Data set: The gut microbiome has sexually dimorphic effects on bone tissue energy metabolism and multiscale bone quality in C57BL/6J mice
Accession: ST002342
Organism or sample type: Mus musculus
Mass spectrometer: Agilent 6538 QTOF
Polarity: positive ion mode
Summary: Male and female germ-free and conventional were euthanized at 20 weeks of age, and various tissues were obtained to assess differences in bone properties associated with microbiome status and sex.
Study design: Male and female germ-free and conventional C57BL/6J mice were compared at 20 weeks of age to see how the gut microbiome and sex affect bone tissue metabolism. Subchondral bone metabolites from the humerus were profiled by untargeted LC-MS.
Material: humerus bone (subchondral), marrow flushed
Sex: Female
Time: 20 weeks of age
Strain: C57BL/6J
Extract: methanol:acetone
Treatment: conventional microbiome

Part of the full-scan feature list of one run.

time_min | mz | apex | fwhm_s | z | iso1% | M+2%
6.59 | 835.654 | 1.6e4 | 8 | 1 | 53 | -
6.59 | 833.645 | 1.1e4 | 7 | 1 | 48 | -
6.59 | 435.302 | 9.4e3 | 7 | - | - | -
6.61 | 788.661 | 1.4e4 | 8 | 1 | 36 | -
6.61 | 809.641 | 9.2e3 | 7 | - | - | -
6.61 | 837.666 | 8.1e3 | 11 | 1 | 50 | -
6.64 | 705.582 | 1.4e4 | 5 | - | - | -
6.68 | 731.601 | 2.1e4 | 7 | 1 | 44 | -
6.68 | 366.137 | 1.7e4 | 10 | - | - | -
6.68 | 753.577 | 8.3e3 | 5 | - | - | -
6.70 | 703.569 | 1.3e5 | 7 | 1 | 42 | -
6.70 | 725.546 | 4.0e4 | 7 | 1 | 46 | -
6.70 | 184.070 | 1.4e4 | 14 | - | - | -
6.70 | 264.262 | 6.3e3 | 10 | - | - | -
6.73 | 582.319 | 2.4e4 | 10 | 2 | 48 | -
6.73 | 343.281 | 1.4e4 | 7 | 2 | 55 | -
6.73 | 133.928 | 1.4e4 | 86 | - | - | -
6.73 | 380.117 | 1.2e4 | 11 | - | - | -
6.73 | 380.246 | 8.5e3 | 5 | 2 | 62 | -
6.77 | 308.102 | 7.1e3 | 11 | - | - | -
6.84 | 100.953 | 4.6e4 | 146 | - | - | -
6.89 | 107.965 | 8.8e3 | 84 | - | - | -
6.89 | 480.338 | 6.6e3 | 5 | - | - | -
6.91 | 590.311 | 2.7e4 | 11 | 1 | 41 | 12
6.93 | 568.330 | 8.9e4 | 8 | 1 | 30 | -
6.93 | 604.326 | 1.7e4 | 7 | 2 | 55 | -
6.93 | 570.346 | 9.5e3 | 10 | - | - | -
6.95 | 524.361 | 1.4e5 | 7 | 1 | 30 | 6
6.95 | 546.344 | 5.3e4 | 7 | 1 | 31 | -
6.95 | 124.963 | 2.7e4 | 150 | - | - | -
6.95 | 566.317 | 7.9e3 | 11 | 1 | 43 | -
6.98 | 522.348 | 4.4e4 | 7 | 1 | 28 | -
6.98 | 544.330 | 3.3e4 | 10 | 1 | 32 | -
7.02 | 104.104 | 4.5e4 | 12 | 1 | 8 | -
7.02 | 520.331 | 3.5e4 | 8 | 1 | 28 | -
7.02 | 542.319 | 1.2e4 | 10 | - | - | -
7.05 | 496.331 | 2.9e5 | 7 | 1 | 26 | 5
7.05 | 518.318 | 1.1e5 | 7 | 1 | 26 | -
7.05 | 534.291 | 1.1e4 | 7 | - | - | -
7.05 | 312.021 | 9.3e3 | 12 | - | - | -
7.05 | 102.951 | 8.6e3 | 119 | - | - | -
7.05 | 314.027 | 6.9e3 | 10 | - | - | -
7.09 | 510.383 | 1.1e4 | 7 | - | - | -
7.11 | 508.366 | 2.2e4 | 7 | 1 | 31 | -
7.11 | 530.351 | 6.4e3 | 7 | - | - | -
7.14 | 626.342 | 1.1e4 | 7 | 2 | 63 | -
7.18 | 482.353 | 4.6e4 | 7 | - | - | -
7.18 | 504.336 | 1.4e4 | 7 | - | - | -
7.18 | 137.962 | 7.0e3 | 234 | - | - | -
7.20 | 220.100 | 1.0e4 | 20 | - | - | -
7.20 | 111.940 | 9.6e3 | 69 | - | - | -
7.23 | 126.961 | 1.3e4 | 110 | - | - | -
7.32 | 648.352 | 7.0e3 | 11 | 2 | 57 | -
7.36 | 131.927 | 2.0e4 | 128 | - | - | -
7.41 | 147.087 | 6.7e3 | 271 | - | - | -
7.48 | 111.940 | 8.4e3 | 19 | - | - | -
7.52 | 114.955 | 8.2e3 | 106 | - | - | -
7.66 | 115.960 | 6.4e3 | 105 | - | - | -
7.77 | 111.943 | 6.7e3 | 12 | - | - | -
7.93 | 120.933 | 1.4e4 | 29 | - | - | -
7.95 | 238.997 | 1.8e4 | 22 | - | - | -
7.95 | 110.067 | 1.5e4 | 72 | - | - | -
7.98 | 245.013 | 1.0e4 | 27 | - | - | -
8.07 | 230.884 | 8.2e3 | 108 | - | - | -
8.09 | 188.914 | 1.3e4 | 98 | - | - | -
8.11 | 214.915 | 1.0e4 | 102 | - | - | -
8.11 | 120.964 | 6.3e3 | 18 | - | - | -
8.25 | 109.940 | 7.4e4 | 275 | - | - | -
8.25 | 138.097 | 2.8e4 | 15 | - | - | -
8.27 | 126.961 | 7.5e3 | 12 | - | - | -
8.41 | 122.961 | 8.3e4 | 275 | 1 | 7 | -
8.41 | 101.948 | 5.7e4 | 767 | - | - | -
8.50 | 113.961 | 1.3e4 | 193 | - | - | -
8.52 | 136.927 | 3.7e4 | 289 | - | - | -
8.52 | 118.919 | 3.1e4 | 313 | - | - | -
8.63 | 112.954 | 7.5e3 | 208 | - | - | -
9.02 | 108.957 | 6.5e3 | 56 | - | - | -
9.04 | 138.101 | 2.4e4 | 135 | - | - | -
9.25 | 104.104 | 1.0e4 | 12 | - | - | -
9.61 | 134.891 | 6.4e3 | 233 | - | - | -
9.84 | 138.097 | 1.9e4 | 15 | - | - | -
11.81 | 156.887 | 8.4e3 | 277 | - | - | -
12.24 | 100.953 | 1.0e4 | 84 | - | - | -
13.52 | 138.097 | 8.3e3 | 12 | - | - | -
13.92 | 138.097 | 9.1e3 | 16 | - | - | -
14.45 | 138.101 | 8.1e3 | 119 | - | - | -
15.01 | 138.097 | 6.9e3 | 26 | - | - | -
17.97 | 106.001 | 7.3e4 | 428 | - | - | -
18.15 | 194.932 | 9.8e3 | 278 | - | - | -
18.33 | 120.964 | 6.8e3 | 33 | - | - | -
18.35 | 113.006 | 1.2e4 | 272 | - | - | -
18.60 | 120.968 | 8.4e3 | 22 | - | - | -
18.83 | 141.953 | 1.1e4 | 53 | - | - | -
18.83 | 115.956 | 8.9e3 | 183 | - | - | -
18.85 | 131.999 | 2.4e4 | 301 | - | - | -
18.96 | 104.005 | 3.4e4 | 283 | - | - | -
19.01 | 122.961 | 1.2e5 | 206 | - | - | -
19.05 | 140.956 | 1.0e4 | 264 | - | - | -
19.08 | 181.981 | 6.9e3 | 178 | - | - | -
19.12 | 112.954 | 1.3e4 | 181 | - | - | -
19.15 | 141.953 | 1.1e4 | 125 | 1 | 17 | -
19.21 | 109.940 | 1.1e5 | 200 | - | - | -
19.21 | 136.996 | 6.9e3 | 249 | - | - | -
19.26 | 123.962 | 9.6e3 | 195 | - | - | -
19.28 | 131.927 | 1.0e4 | 193 | - | - | -
19.35 | 100.928 | 7.9e3 | 181 | - | - | -
19.49 | 141.957 | 1.0e4 | 11 | - | - | -
19.60 | 113.961 | 1.7e4 | 191 | - | - | -
19.65 | 107.947 | 7.9e3 | 203 | - | - | -
19.78 | 120.968 | 8.2e3 | 41 | - | - | -
20.14 | 100.953 | 1.0e4 | 242 | - | - | -
20.24 | 120.968 | 6.8e3 | 7 | - | - | -
20.55 | 120.964 | 7.3e3 | 22 | - | - | -
20.92 | 120.964 | 6.4e3 | 11 | - | - | -
20.98 | 120.968 | 6.4e3 | 8 | - | - | -
21.08 | 141.957 | 7.2e3 | 15 | - | - | -
21.98 | 164.925 | 1.5e4 | 35 | - | - | -
22.10 | 107.965 | 4.1e4 | 27 | - | - | -
22.19 | 124.082 | 1.7e6 | 31 | 1 | 8 | -
22.21 | 152.115 | 2.5e4 | 29 | 1 | 11 | -
22.23 | 138.101 | 2.0e5 | 35 | 1 | 9 | -
22.23 | 166.128 | 2.2e4 | 27 | 1 | 15 | -
22.23 | 147.087 | 1.1e4 | 41 | - | - | -
22.28 | 217.103 | 1.2e4 | 40 | - | - | -
22.32 | 305.154 | 6.4e3 | 87 | - | - | -
22.44 | 243.936 | 1.1e4 | 61 | - | - | -
22.46 | 184.883 | 9.1e3 | 33 | - | - | -
22.62 | 284.326 | 1.9e4 | 63 | - | - | -
22.64 | 556.848 | 6.6e3 | 12 | - | - | -
22.78 | 556.856 | 6.5e3 | 23 | - | - | -
22.82 | 217.103 | 1.2e4 | 15 | - | - | -
22.85 | 218.915 | 1.1e4 | 83 | - | - | -
22.89 | 404.905 | 7.4e3 | 27 | - | - | -
22.91 | 138.097 | 7.5e4 | 12 | - | - | -
22.91 | 352.890 | 8.9e3 | 121 | - | - | -
22.94 | 336.918 | 8.4e3 | 31 | - | - | -
22.96 | 200.950 | 1.5e4 | 106 | - | - | -
22.98 | 404.912 | 7.2e3 | 26 | - | - | -
23.01 | 217.097 | 1.1e4 | 15 | - | - | -
23.03 | 216.918 | 3.3e4 | 124 | - | - | -
23.05 | 420.882 | 1.1e4 | 117 | - | - | -
23.05 | 124.148 | 1.0e4 | 11 | - | - | -
23.10 | 139.104 | 8.1e3 | 18 | - | - | -
23.14 | 404.905 | 8.6e3 | 19 | - | - | -
23.16 | 744.839 | 6.8e3 | 26 | - | - | -
23.28 | 692.827 | 1.1e4 | 114 | - | - | -
23.28 | 336.925 | 8.8e3 | 71 | - | - | -
23.37 | 139.100 | 7.8e3 | 10 | - | - | -
23.44 | 540.878 | 9.9e3 | 112 | - | - | -
23.57 | 139.104 | 7.3e3 | 30 | - | - | -
23.57 | 404.905 | 6.6e3 | 16 | - | - | -
23.62 | 217.103 | 9.8e3 | 15 | - | - | -
23.69 | 624.837 | 1.1e4 | 104 | - | - | -
23.71 | 608.866 | 1.4e4 | 112 | - | - | -
23.71 | 828.802 | 9.7e3 | 113 | - | - | -
23.71 | 744.839 | 8.1e3 | 64 | - | - | -
23.73 | 896.785 | 9.1e3 | 95 | - | - | -
23.75 | 404.912 | 7.8e3 | 75 | - | - | -
23.78 | 760.812 | 1.2e4 | 104 | - | - | -
23.78 | 1032.759 | 6.5e3 | 80 | - | - | -
23.82 | 702.850 | 2.6e4 | 59 | - | - | -
23.82 | 420.875 | 9.8e3 | 14 | - | - | -
23.82 | 336.918 | 7.4e3 | 54 | - | - | -
23.82 | 744.848 | 7.3e3 | 11 | - | - | -
23.82 | 964.772 | 6.9e3 | 94 | - | - | -
23.85 | 1246.746 | 6.6e3 | 61 | - | - | -
23.89 | 702.859 | 2.4e4 | 35 | - | - | -
23.98 | 138.097 | 6.5e4 | 11 | - | - | -
23.98 | 217.103 | 8.9e3 | 16 | - | - | -
24.07 | 217.097 | 1.0e4 | 12 | - | - | -
24.07 | 420.875 | 8.2e3 | 12 | - | - | -
24.28 | 217.103 | 9.7e3 | 22 | - | - | -
